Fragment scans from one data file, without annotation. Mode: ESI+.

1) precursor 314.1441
163.0396; 100,
251.0712; 50,
309.1133; 29,
121.0290; 26,
173.0241; 20,
256.1026; 12,
147.0811; 10,
155.0861; 8,
314.1447; 8,
183.0809; 7,
223.0765; 3,
91.0549; 3,
129.0702; 3,
178.0780; 3,
255.0965; 3,
167.0866; 3,
131.0501; 2,
165.0695; 2,
93.0341; 2,
100.1131; 2,
77.0394; 2,
205.0665; 2,
95.0500; 1,
153.0712; 1,
291.1026; 1,
160.1182; 1,
253.0799; 1,
165.0456; 1,
233.0621; 1,
103.0550; 1,
171.0804; 1,
188.1126; 1

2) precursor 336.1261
163.0396; 100,
331.0952; 52,
251.0712; 50,
309.1133; 29,
121.0290; 26,
173.0241; 20,
336.1268; 14,
256.1026; 12,
147.0811; 10,
155.0861; 8,
314.1447; 8,
183.0809; 7,
223.0765; 3,
91.0549; 3,
129.0702; 3,
255.0965; 3,
178.0780; 3,
167.0866; 3,
131.0501; 2,
165.0695; 2,
152.1129; 2,
93.0341; 2,
100.1131; 2,
77.0394; 2,
205.0665; 2,
95.0500; 1,
153.0712; 1,
291.1026; 1,
160.1182; 1,
253.0799; 1,
165.0456; 1,
233.0621; 1,
103.0550; 1,
171.0804; 1,
188.1126; 1

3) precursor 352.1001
163.0396; 100,
331.0952; 52,
251.0712; 50,
309.1133; 29,
121.0290; 26,
173.0241; 20,
336.1268; 14,
256.1026; 12,
147.0811; 11,
155.0861; 8,
314.1447; 8,
183.0809; 7,
223.0765; 3,
91.0549; 3,
129.0702; 3,
178.0780; 3,
255.0965; 3,
167.0866; 3,
131.0501; 2,
165.0695; 2,
152.1129; 2,
93.0341; 2,
100.1131; 2,
77.0394; 2,
205.0665; 2,
95.0500; 1,
153.0712; 1,
291.1026; 1,
160.1182; 1,
253.0799; 1,
109.1018; 1,
165.0456; 1,
233.0621; 1,
347.0667; 1,
103.0550; 1,
171.0804; 1

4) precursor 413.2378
163.0396; 100,
331.0952; 51,
251.0712; 49,
309.1133; 28,
121.0290; 26,
173.0241; 20,
336.1268; 14,
256.1026; 11,
147.0811; 11,
155.0861; 8,
183.0809; 8,
314.1447; 8,
131.0501; 4,
91.0549; 3,
223.0765; 3,
129.0702; 3,
93.0341; 3,
178.0780; 3,
255.0965; 3,
95.0500; 3,
167.0866; 3,
152.1129; 2,
188.1126; 2,
100.1131; 2,
77.0394; 2,
205.0665; 1,
153.0712; 1,
291.1026; 1,
160.1182; 1,
253.0799; 1,
165.0456; 1,
233.0621; 1,
195.0848; 1,
347.0667; 1,
103.0550; 1

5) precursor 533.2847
163.0396; 100,
331.0952; 52,
251.0712; 50,
309.1133; 28,
121.0290; 26,
173.0241; 20,
256.1026; 12,
336.1268; 11,
147.0811; 11,
155.0861; 8,
183.0809; 8,
314.1447; 8,
131.0501; 4,
91.0549; 3,
129.0702; 3,
255.0965; 3,
167.0866; 3,
152.1129; 2,
100.1131; 2,
77.0394; 2,
160.1182; 1,
424.1833; 1,
103.0550; 1,
188.1126; 1

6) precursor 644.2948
163.0396; 100,
331.0952; 52,
121.0290; 26,
173.0241; 17,
256.1026; 12,
314.1447; 6,
255.0965; 3

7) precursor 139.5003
84.9604; 100,
110.0093; 63,
125.9867; 32,
61.0080; 15,
70.0131; 12,
108.9630; 7,
68.9831; 5,
66.0197; 4,
124.9401; 3,
79.0187; 3,
109.9794; 3,
85.9637; 2,
88.9534; 2,
102.0348; 2,
123.0407; 2,
84.0123; 1,
126.9865; 1,
70.9805; 1

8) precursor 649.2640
163.0396; 100,
331.0952; 51,
251.0712; 49,
309.1133; 28,
121.0290; 26,
173.0241; 20,
336.1268; 14,
147.0811; 12,
256.1026; 11,
155.0861; 9,
183.0809; 8,
314.1447; 8,
131.0501; 4,
91.0549; 3,
223.0765; 3,
129.0702; 3,
93.0341; 3,
178.0780; 3,
255.0965; 3,
167.0866; 3,
151.0761; 2,
152.1129; 2,
109.0656; 2,
188.1126; 2,
100.1131; 2,
77.0394; 2,
205.0665; 1,
153.0712; 1,
291.1026; 1,
160.1182; 1,
253.0799; 1,
165.0456; 1,
233.0621; 1,
347.0667; 1,
103.0550; 1

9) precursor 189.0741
163.0397; 100,
121.0292; 23,
173.0241; 21,
147.0811; 14,
164.0433; 10,
155.0862; 9,
183.0812; 8,
129.0705; 4,
178.0785; 3,
91.0550; 3,
167.0868; 3,
131.0500; 3,
165.0694; 3,
93.0342; 2,
122.0331; 2,
77.0394; 2,
100.1131; 2,
95.0504; 2,
103.0551; 1,
105.0703; 1,
153.0714; 1,
171.0808; 1,
109.1014; 1,
157.0288; 1,
121.1020; 1

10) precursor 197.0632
163.0397; 100,
121.0292; 23,
173.0241; 21,
147.0811; 13,
164.0433; 10,
155.0862; 9,
183.0812; 8,
129.0705; 4,
178.0785; 3,
91.0550; 3,
167.0868; 3,
131.0500; 3,
165.0694; 3,
93.0342; 2,
122.0331; 2,
77.0394; 2,
100.1131; 2,
95.0504; 2,
103.0551; 1,
153.0714; 1,
171.0808; 1,
109.1014; 1,
157.0288; 1,
189.0578; 1,
195.0852; 1

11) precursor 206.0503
163.0397; 100,
121.0292; 23,
173.0241; 21,
147.0811; 13,
164.0433; 10,
155.0862; 9,
183.0812; 8,
129.0705; 4,
178.0785; 3,
91.0550; 3,
167.0868; 3,
131.0500; 3,
165.0694; 3,
93.0342; 2,
122.0331; 2,
77.0394; 2,
100.1131; 2,
95.0504; 2,
103.0551; 1,
153.0714; 1,
171.0808; 1,
109.1014; 1,
157.0288; 1,
189.0578; 1,
195.0852; 1

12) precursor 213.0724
163.0397; 100,
121.0292; 23,
173.0241; 21,
147.0811; 13,
164.0433; 10,
155.0862; 9,
183.0812; 8,
129.0705; 4,
178.0785; 3,
91.0550; 3,
167.0868; 3,
131.0500; 3,
165.0694; 3,
93.0342; 2,
122.0331; 2,
77.0394; 2,
205.0654; 2,
100.1131; 2,
95.0504; 2,
103.0551; 1,
153.0714; 1,
171.0808; 1,
109.1014; 1,
157.0288; 1,
189.0578; 1,
195.0852; 1

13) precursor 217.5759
163.0397; 100,
121.0292; 23,
173.0241; 21,
147.0811; 13,
164.0433; 10,
155.0862; 9,
183.0812; 8,
129.0705; 4,
178.0785; 3,
91.0550; 3,
167.0868; 3,
131.0500; 3,
165.0694; 3,
93.0342; 2,
122.0331; 2,
77.0394; 2,
205.0654; 2,
100.1131; 2,
95.0504; 2,
103.0551; 1,
153.0714; 1,
171.0808; 1,
109.1014; 1,
157.0288; 1,
189.0578; 1,
195.0852; 1

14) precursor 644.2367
163.0397; 100,
331.0952; 66,
251.0713; 65,
309.1134; 38,
121.0292; 23,
173.0241; 21,
147.0811; 14,
164.0433; 10,
155.0862; 9,
183.0812; 8,
223.0761; 4,
129.0705; 4,
178.0785; 3,
91.0550; 3,
167.0868; 3,
131.0500; 3,
165.0694; 3,
93.0342; 2,
122.0331; 2,
77.0394; 2,
205.0654; 2,
233.0607; 2,
291.1026; 2,
100.1131; 2,
95.0504; 2,
639.2049; 2,
103.0551; 1,
315.1276; 1,
153.0714; 1,
347.0670; 1,
143.0860; 1,
171.0808; 1,
128.0628; 1,
171.1172; 1,
109.1014; 1,
157.0288; 1

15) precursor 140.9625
84.9604; 100,
110.0093; 63,
125.9867; 32,
61.0080; 15,
70.0131; 12,
82.0148; 12,
68.9831; 4,
124.9401; 3,
79.0187; 3,
66.0197; 3,
109.9794; 3,
94.0460; 2,
88.9534; 2,
85.9637; 2,
102.0348; 2,
83.0386; 2,
62.0240; 1,
74.0334; 1,
126.9865; 1,
70.9805; 1

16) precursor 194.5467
163.0396; 100,
121.0293; 22,
173.0242; 20,
147.0811; 14,
155.0862; 9,
183.0810; 8,
129.0703; 5,
91.0551; 4,
178.0783; 3,
167.0860; 3,
131.0501; 3,
165.0700; 3,
100.1130; 2,
77.0393; 2,
93.0345; 2,
105.0703; 2,
153.0711; 2,
171.0818; 2,
95.0496; 2,
103.0546; 2,
109.1020; 2,
128.0624; 1,
157.0298; 1

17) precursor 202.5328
163.0396; 100,
121.0293; 22,
173.0242; 20,
147.0811; 14,
155.0862; 9,
183.0810; 8,
129.0703; 5,
91.0551; 4,
178.0783; 3,
167.0860; 3,
131.0501; 3,
165.0700; 3,
100.1130; 2,
77.0393; 2,
105.0703; 2,
153.0711; 2,
171.0818; 2,
95.0496; 2,
103.0546; 2,
109.1020; 2,
143.0860; 1,
81.0706; 1,
128.0624; 1,
157.0298; 1,
195.0837; 1

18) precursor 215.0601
163.0396; 100,
121.0293; 22,
173.0242; 20,
147.0811; 14,
155.0862; 9,
183.0810; 8,
129.0703; 5,
91.0551; 4,
178.0783; 3,
167.0860; 3,
131.0501; 3,
165.0700; 3,
100.1130; 2,
77.0393; 2,
93.0345; 2,
105.0703; 2,
153.0711; 2,
171.0818; 2,
95.0496; 2,
103.0546; 2,
109.1020; 2,
205.0668; 1,
128.0624; 1,
157.0298; 1,
195.0837; 1

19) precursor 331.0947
163.0396; 100,
251.0712; 71,
331.0949; 71,
309.1131; 41,
121.0293; 22,
173.0242; 21,
147.0811; 14,
155.0862; 9,
164.0427; 9,
183.0810; 8,
223.0764; 5,
129.0703; 5,
91.0551; 4,
167.0860; 3,
131.0501; 3,
100.1130; 2,
77.0393; 2,
93.0345; 2,
291.1042; 2,
233.0611; 2,
171.0818; 2,
95.0496; 2,
103.0546; 2,
315.1264; 1,
128.0624; 1,
328.0881; 1,
157.0298; 1

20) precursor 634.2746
173.0242; 100,
164.0427; 51,
333.1027; 8,
173.0956; 5,
163.1125; 3

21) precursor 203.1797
180.0813; 100,
190.0657; 77,
192.0787; 53,
178.0748; 36,
194.0970; 29,
153.0701; 26,
165.0706; 22,
152.0627; 11,
163.0564; 6,
151.0558; 5,
140.0500; 5,
115.0551; 2,
177.0626; 2,
84.0818; 2,
77.0390; 2,
141.0699; 2,
98.0609; 2,
80.0494; 1,
182.0870; 1,
129.0455; 1

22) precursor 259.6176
207.0922; 100,
235.0975; 56,
180.0813; 33,
190.0657; 25,
192.0787; 18,
206.0842; 15,
178.0748; 12,
194.0970; 10,
153.0701; 9,
165.0706; 7,
205.0767; 7,
209.1042; 5,
152.0627; 4,
163.0564; 2,
151.0558; 2,
119.0864; 2,
140.0500; 1,
133.1018; 1,
79.0551; 1,
147.1176; 1,
93.0704; 1

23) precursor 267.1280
207.0922; 100,
235.0975; 54,
180.0813; 32,
190.0657; 24,
192.0787; 17,
206.0842; 14,
178.0748; 11,
194.0970; 9,
153.0701; 8,
165.0706; 7,
205.0767; 6,
152.0627; 3,
163.0564; 2,
151.0558; 2,
140.0500; 1,
79.0551; 1

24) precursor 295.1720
207.0922; 100,
235.0975; 54,
291.1502; 50,
180.0813; 32,
190.0657; 24,
192.0787; 17,
206.0842; 14,
178.0748; 11,
194.0970; 9,
153.0701; 8,
165.0706; 7,
205.0767; 6,
152.0627; 3,
271.1360; 3,
140.0500; 2,
163.0564; 2,
151.0558; 2,
246.1038; 1,
285.1391; 1,
79.0551; 1

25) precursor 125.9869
84.9604; 100,
110.0093; 63,
125.9867; 32,
61.0080; 15,
70.0131; 12,
82.0148; 12,
108.9630; 7,
68.9831; 5,
79.0187; 3,
66.0197; 3,
109.9794; 3,
85.9637; 2,
94.0460; 2,
88.9534; 2,
102.0348; 2,
83.0386; 2,
62.0240; 1,
74.0334; 1,
70.9805; 1

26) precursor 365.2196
207.0922; 100,
235.0975; 54,
291.1502; 49,
180.0813; 32,
190.0657; 25,
306.1721; 22,
192.0787; 17,
206.0842; 14,
178.0748; 12,
362.2234; 11,
153.0701; 8,
194.0970; 8,
300.1478; 7,
205.0767; 6,
165.0706; 6,
352.1779; 5,
294.1681; 4,
152.0627; 4,
328.1540; 3,
140.0500; 1,
285.1391; 1

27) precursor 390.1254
207.0922; 100,
235.0975; 54,
291.1502; 50,
180.0813; 32,
190.0657; 24,
306.1721; 22,
192.0787; 17,
206.0842; 14,
178.0748; 11,
362.2234; 11,
194.0970; 9,
300.1478; 9,
153.0701; 8,
165.0706; 7,
205.0767; 6,
294.1681; 6,
352.1779; 6,
328.1540; 4,
152.0627; 3,
271.1360; 3,
140.0500; 2,
163.0564; 2,
151.0558; 2,
365.2407; 2,
119.0864; 2,
133.1018; 1,
285.1391; 1,
79.0551; 1,
147.1176; 1

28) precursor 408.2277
207.0922; 100,
235.0975; 54,
291.1502; 50,
180.0813; 32,
190.0657; 24,
306.1721; 22,
192.0787; 17,
206.0842; 14,
178.0748; 11,
362.2234; 11,
194.0970; 9,
300.1478; 9,
153.0701; 8,
165.0706; 7,
205.0767; 6,
408.2285; 6,
294.1681; 6,
352.1779; 6,
328.1540; 4,
152.0627; 3,
271.1360; 2,
140.0500; 2,
163.0564; 2,
151.0558; 2,
365.2407; 2,
246.1038; 1,
285.1391; 1

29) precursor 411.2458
207.0922; 100,
235.0975; 54,
291.1502; 50,
180.0813; 32,
190.0657; 24,
306.1721; 22,
192.0787; 17,
206.0842; 14,
178.0748; 11,
362.2234; 11,
194.0970; 9,
300.1478; 9,
153.0701; 8,
165.0706; 7,
205.0767; 6,
408.2285; 6,
294.1681; 6,
352.1779; 6,
328.1540; 4,
152.0627; 3,
271.1360; 3,
140.0500; 2,
163.0564; 2,
151.0558; 2,
365.2407; 2,
246.1038; 1,
285.1391; 1,
79.0551; 1

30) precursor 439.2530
207.0922; 100,
235.0975; 54,
291.1502; 49,
180.0813; 32,
190.0657; 25,
306.1721; 22,
436.2350; 21,
192.0787; 17,
206.0842; 14,
178.0748; 12,
362.2234; 11,
418.2238; 11,
153.0701; 8,
194.0970; 8,
165.0706; 7,
300.1478; 7,
205.0767; 6,
408.2285; 6,
352.1779; 6,
294.1681; 4,
152.0627; 4,
439.2520; 3,
328.1540; 3,
430.2115; 3,
163.0564; 2,
271.1360; 2,
151.0558; 2,
365.2407; 2,
140.0500; 1,
421.2453; 1,
79.0551; 1,
285.1391; 1

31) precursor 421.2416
207.0922; 100,
235.0975; 54,
291.1502; 50,
180.0813; 32,
190.0657; 24,
306.1721; 22,
192.0787; 17,
206.0842; 14,
178.0748; 11,
362.2234; 11,
418.2238; 11,
194.0970; 9,
300.1478; 9,
153.0701; 8,
165.0706; 7,
205.0767; 6,
408.2285; 6,
294.1681; 6,
352.1779; 6,
328.1540; 4,
152.0627; 3,
271.1360; 3,
151.0558; 2,
365.2407; 2,
140.0500; 1,
246.1038; 1,
421.2453; 1,
285.1391; 1

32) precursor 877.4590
207.0922; 100,
235.0975; 54,
291.1502; 41,
180.0813; 32,
306.1721; 22,
436.2350; 20,
192.0787; 17,
206.0842; 14,
178.0748; 12,
362.2234; 11,
418.2238; 11,
459.2208; 10,
153.0701; 8,
194.0970; 8,
300.1478; 7,
205.0767; 6,
191.0710; 6,
461.2349; 6,
165.0706; 6,
352.1779; 5,
294.1681; 4,
152.0627; 4,
328.1540; 3,
430.2115; 3,
439.2520; 3,
151.0558; 2,
271.1360; 2,
365.2407; 2,
474.1880; 2,
421.2453; 1,
285.1391; 1

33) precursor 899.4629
207.0922; 100,
235.0975; 54,
291.1502; 49,
458.2172; 43,
180.0813; 32,
190.0657; 25,
306.1721; 22,
436.2350; 20,
192.0787; 17,
206.0842; 14,
178.0748; 12,
362.2234; 11,
418.2238; 11,
153.0701; 8,
194.0970; 8,
300.1478; 7,
205.0767; 6,
408.2285; 6,
461.2349; 6,
165.0706; 6,
352.1779; 5,
294.1681; 4,
152.0627; 4,
893.4435; 3,
328.1540; 3,
430.2115; 3,
439.2520; 3,
271.1360; 2,
365.2407; 2,
474.1880; 2,
140.0500; 1,
421.2453; 1,
285.1391; 1

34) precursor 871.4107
207.0921; 100,
235.0977; 60,
190.0656; 18,
459.2208; 11,
352.1780; 7,
408.2284; 6,
461.2347; 3,
474.1885; 2,
439.2513; 2

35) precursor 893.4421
207.0922; 100,
235.0975; 54,
458.2172; 43,
291.1502; 41,
180.0813; 32,
190.0657; 25,
306.1721; 22,
436.2350; 20,
192.0787; 17,
206.0842; 14,
178.0748; 12,
362.2234; 11,
418.2238; 11,
153.0701; 8,
194.0970; 8,
300.1478; 7,
165.0706; 7,
205.0767; 6,
408.2285; 6,
461.2349; 6,
352.1779; 5,
294.1681; 4,
152.0627; 4,
328.1540; 3,
430.2115; 3,
893.4435; 3,
439.2520; 3,
365.2407; 2,
474.1880; 2,
140.0500; 1,
421.2453; 1,
285.1391; 1

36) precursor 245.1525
187.1115; 100,
173.0974; 95,
203.1078; 74,
201.1266; 69,
217.1217; 68,
229.1227; 58,
219.1373; 55,
199.1139; 53,
125.0963; 47,
177.0933; 41,
189.0919; 41,
96.9620; 39,
213.1179; 13

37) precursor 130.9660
84.9604; 100,
110.0093; 63,
125.9867; 32,
61.0080; 15,
70.0131; 12,
82.0148; 10,
108.9630; 4,
68.9831; 4,
124.9401; 3,
79.0187; 3,
66.0197; 3,
109.9794; 3,
94.0460; 2,
88.9534; 2,
85.9637; 2,
102.0348; 2,
83.0386; 2,
84.0123; 1,
62.0240; 1,
74.0334; 1,
70.9805; 1

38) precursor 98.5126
84.9605; 100,
82.0148; 12,
61.0078; 11,
68.9829; 7,
66.0192; 3,
88.9538; 2,
85.9636; 2

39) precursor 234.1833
119.0857; 100,
133.1014; 96,
121.1019; 94,
105.0700; 92,
145.1019; 85,
107.0858; 85,
109.1014; 78,
95.0861; 74,
159.1171; 70,
147.1167; 68,
131.0854; 65,
157.1006; 65,
93.0709; 63,
155.0849; 57,
171.1170; 55,
173.1326; 54,
81.0705; 51,
135.0810; 50,
135.1172; 49,
143.0854; 49,
100.1126; 47,
161.0966; 44,
161.1336; 43,
169.1013; 43,
123.1175; 43,
175.1121; 41,
173.0971; 40,
149.0970; 39,
181.1033; 39,
163.1127; 39,
183.1139; 38,
121.0659; 38,
197.1326; 37,
123.0806; 37,
189.1270; 36,
175.1480; 36

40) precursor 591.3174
98.9846; 100,
351.2133; 32,
83.0486; 19,
170.1039; 9,
499.2639; 8,
367.1892; 8,
511.2657; 7,
467.2437; 7,
69.0714; 7,
213.1649; 7,
519.3135; 3
